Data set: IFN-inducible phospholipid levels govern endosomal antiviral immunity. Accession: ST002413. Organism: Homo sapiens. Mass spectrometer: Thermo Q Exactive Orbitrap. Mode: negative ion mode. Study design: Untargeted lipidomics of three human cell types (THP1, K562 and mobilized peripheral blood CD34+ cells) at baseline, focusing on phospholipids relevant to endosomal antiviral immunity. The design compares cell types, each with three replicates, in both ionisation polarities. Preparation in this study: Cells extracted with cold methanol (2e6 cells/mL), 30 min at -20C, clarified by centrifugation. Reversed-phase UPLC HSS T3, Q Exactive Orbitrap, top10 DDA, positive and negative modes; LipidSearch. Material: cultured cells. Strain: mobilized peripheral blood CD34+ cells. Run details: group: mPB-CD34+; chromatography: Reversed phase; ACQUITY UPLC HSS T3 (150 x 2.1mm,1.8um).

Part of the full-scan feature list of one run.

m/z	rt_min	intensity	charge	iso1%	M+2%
223.171	3.30	4.2e3	-	-	-
162.931	3.30	1.2e4	-	-	-
1365.976	3.30	4.6e3	-	-	-
378.951	3.31	4.0e3	-	-	-
221.082	3.32	4.1e3	-	-	-
1380.997	3.33	4.1e3	-	-	-
384.968	3.35	5.3e3	-	-	-
365.933	3.36	4.9e3	-	-	-
176.970	3.37	1.2e4	-	-	-
211.930	3.37	5.9e3	-	-	-
260.977	3.37	4.1e3	-	-	-
235.121	3.40	4.0e3	-	-	-
212.130	3.41	4.5e3	-	-	-
295.266	3.43	4.1e3	-	-	-
291.183	3.44	2.4e4	-	-	-
394.978	3.44	1.0e4	-	-	-
209.155	3.44	5.4e3	-	-	-
585.331	3.44	3.9e3	-	-	-
150.067	3.45	3.5e4	-	-	-
163.952	3.45	1.8e4	-	-	-
275.153	3.45	4.3e3	-	-	-
223.029	3.46	1.4e4	-	-	-
484.157	3.46	4.6e3	-	-	-
239.068	3.47	1.4e4	-	-	-
197.082	3.47	3.9e3	-	-	-
241.073	3.48	2.0e4	-	-	-
160.051	3.48	4.4e3	-	-	-
344.930	3.48	4.0e3	-	-	-
269.132	3.50	1.2e4	-	-	-
277.146	3.50	9.0e3	-	-	-
359.257	3.50	7.2e3	-	-	-
237.975	3.50	5.6e3	-	-	-
183.005	3.50	4.1e3	-	-	-
222.956	3.51	1.6e4	-	-	-
249.078	3.51	1.4e4	2	24	-
299.143	3.51	1.0e4	-	-	-
373.272	3.51	8.7e3	-	-	-
285.208	3.52	1.8e4	1	19	-
426.969	3.52	5.7e3	-	-	-
289.947	3.52	5.9e3	-	-	-
182.989	3.52	4.2e3	-	-	-
166.062	3.52	4.1e3	-	-	-
176.950	3.53	2.2e4	-	-	-
241.575	3.53	6.1e3	-	-	-
249.084	3.53	4.4e3	-	-	-
204.904	3.53	3.9e3	-	-	-
483.154	3.54	1.4e4	-	-	-
250.157	3.54	4.5e3	-	-	-
239.130	3.55	1.3e4	-	-	-
195.139	3.55	1.3e4	-	-	-
394.977	3.55	1.2e4	-	-	-
371.950	3.55	4.8e3	-	-	-
247.073	3.55	4.7e3	-	-	-
179.860	3.55	3.9e3	-	-	-
285.128	3.56	1.3e4	-	-	-
249.154	3.56	4.6e3	-	-	-
1281.003	3.56	4.5e3	-	-	-
371.246	3.57	6.0e3	-	-	-
161.935	3.57	6.0e3	-	-	-
250.146	3.57	4.7e3	-	-	-
172.994	3.58	1.2e4	-	-	-
311.137	3.58	4.6e3	-	-	-
255.223	3.58	4.3e3	-	-	-
498.173	3.59	2.9e4	-	-	-
211.098	3.59	4.1e3	-	-	-
211.920	3.60	5.7e3	-	-	-
289.055	3.60	4.9e3	-	-	-
195.078	3.60	3.8e3	-	-	-
224.141	3.61	4.8e3	-	-	-
346.976	3.64	1.3e4	-	-	-
474.969	3.64	7.9e3	-	-	-
249.580	3.64	3.9e3	-	-	-
248.583	3.64	3.7e4	2	18	-
519.152	3.64	9.1e3	-	-	-
265.218	3.64	5.0e3	-	-	-
399.982	3.66	4.4e3	-	-	-
150.889	3.66	4.2e3	-	-	-
316.189	3.66	4.1e3	-	-	-
223.029	3.66	1.8e4	-	-	-
291.009	3.66	5.7e3	-	-	-
213.016	3.66	4.1e3	-	-	-
269.177	3.67	8.3e3	-	-	-
283.112	3.69	1.6e4	-	-	-
298.248	3.69	4.1e3	-	-	-
255.089	3.71	1.5e4	-	-	-
499.165	3.71	8.0e3	1	44	-
183.066	3.71	4.0e3	-	-	-
331.001	3.71	3.9e3	-	-	-
371.245	3.72	2.2e4	1	34	-
385.966	3.73	6.0e3	-	-	-
243.161	3.73	5.3e3	-	-	-
417.230	3.73	4.9e3	-	-	-
311.090	3.73	3.9e3	-	-	-
299.082	3.74	4.8e3	-	-	-
417.157	3.74	4.3e3	-	-	-
364.962	3.75	4.3e3	-	-	-
215.166	3.76	2.2e4	-	-	-
268.193	3.76	1.4e4	-	-	-
249.151	3.76	7.6e3	-	-	-
1265.984	3.76	4.0e3	-	-	-
291.183	3.78	5.1e3	-	-	-
255.248	3.78	5.1e3	-	-	-
398.984	3.78	4.7e3	-	-	-
242.185	3.78	4.3e3	-	-	-
217.040	3.79	2.3e4	-	-	-
351.204	3.80	5.1e3	-	-	-
527.273	3.80	5.1e3	-	-	-
351.918	3.80	4.0e3	-	-	-
189.975	3.81	4.2e3	-	-	-
439.938	3.81	4.0e3	-	-	-
379.949	3.81	3.8e3	-	-	-
237.117	3.82	2.9e4	1	20	-
481.267	3.82	5.7e3	-	-	-
221.083	3.82	4.1e3	-	-	-
466.971	3.82	4.0e3	-	-	-
232.966	3.83	4.5e3	-	-	-
461.184	3.83	4.3e3	-	-	-
511.185	3.84	1.2e4	-	-	-
165.055	3.84	4.3e3	-	-	-
295.913	3.84	4.0e3	-	-	-
255.220	3.85	6.1e3	-	-	-
163.040	3.85	5.6e3	-	-	-
378.951	3.85	3.9e3	-	-	-
305.083	3.85	4.7e3	-	-	-
297.048	3.86	1.1e4	-	-	-
152.035	3.86	7.5e3	-	-	-
268.237	3.86	4.0e3	-	-	-
378.278	3.86	3.9e3	-	-	-
315.895	3.86	3.8e3	-	-	-
150.067	3.88	2.6e4	-	-	-
186.114	3.88	4.6e3	-	-	-
541.289	3.89	9.4e3	-	-	-
177.078	3.89	3.9e3	-	-	-
255.590	3.90	6.2e3	-	-	-
240.910	3.90	3.9e3	-	-	-
271.942	3.91	6.7e3	-	-	-
194.094	3.91	4.8e3	-	-	-
221.130	3.91	4.2e3	-	-	-
311.137	3.91	3.8e3	-	-	-
365.120	3.92	6.1e3	-	-	-
288.949	3.93	4.1e3	-	-	-
237.187	3.94	5.5e3	-	-	-
196.895	3.94	3.9e3	-	-	-
327.165	3.95	4.9e3	-	-	-
192.959	3.96	5.8e3	-	-	-
152.082	3.96	4.3e3	-	-	-
209.005	3.97	4.2e3	-	-	-
237.975	3.98	4.0e3	-	-	-
277.146	3.99	8.0e3	-	-	-
205.160	3.99	4.6e3	-	-	-
360.978	3.99	4.2e3	-	-	-
527.273	3.99	6.8e3	-	-	-
257.926	3.99	4.1e3	-	-	-
541.289	4.00	1.7e4	1	25	-
370.952	4.00	4.5e3	-	-	-
168.066	4.00	4.3e3	-	-	-
154.062	4.00	4.1e3	-	-	-
1365.978	4.01	4.7e3	-	-	-
186.122	4.01	4.5e3	-	-	-
381.011	4.01	3.8e3	-	-	-
193.087	4.02	2.8e4	1	10	-
269.133	4.03	2.9e4	1	15	-
392.979	4.04	5.8e3	-	-	-
293.144	4.05	9.3e3	-	-	-
342.130	4.05	3.8e3	-	-	-
418.975	4.05	2.8e4	-	-	-
462.965	4.05	2.2e4	-	-	-
262.097	4.07	7.0e3	-	-	-
299.045	4.07	4.9e3	-	-	-
242.185	4.07	3.8e3	-	-	-
211.098	4.07	3.8e3	-	-	-
297.048	4.07	2.0e4	-	-	-
159.975	4.08	1.6e4	-	-	-
366.995	4.08	5.8e3	-	-	-
265.182	4.08	5.2e3	-	-	-
220.110	4.08	3.8e3	-	-	-
256.201	4.10	4.6e3	-	-	-
234.873	4.10	4.5e3	-	-	-
281.177	4.10	4.1e3	-	-	-
180.067	4.10	3.9e3	-	-	-
231.126	4.10	3.8e3	-	-	-
255.248	4.11	5.3e3	-	-	-
188.010	4.11	3.9e3	-	-	-
445.189	4.12	2.9e4	1	28	-
164.083	4.12	1.9e4	-	-	-
431.173	4.12	1.0e4	-	-	-
525.201	4.12	5.4e3	-	-	-
189.078	4.12	4.8e3	-	-	-
250.121	4.12	4.7e3	-	-	-
223.135	4.13	3.2e4	-	-	-
249.150	4.13	2.9e4	-	-	-
284.196	4.13	9.3e3	-	-	-
197.130	4.13	4.7e3	-	-	-
233.868	4.13	4.6e3	-	-	-
195.139	4.14	1.1e4	-	-	-
277.182	4.16	1.5e4	-	-	-
379.949	4.16	3.9e3	-	-	-
191.108	4.17	3.1e4	1	11	-
283.212	4.17	1.7e4	-	-	-
270.209	4.18	2.8e4	-	-	-
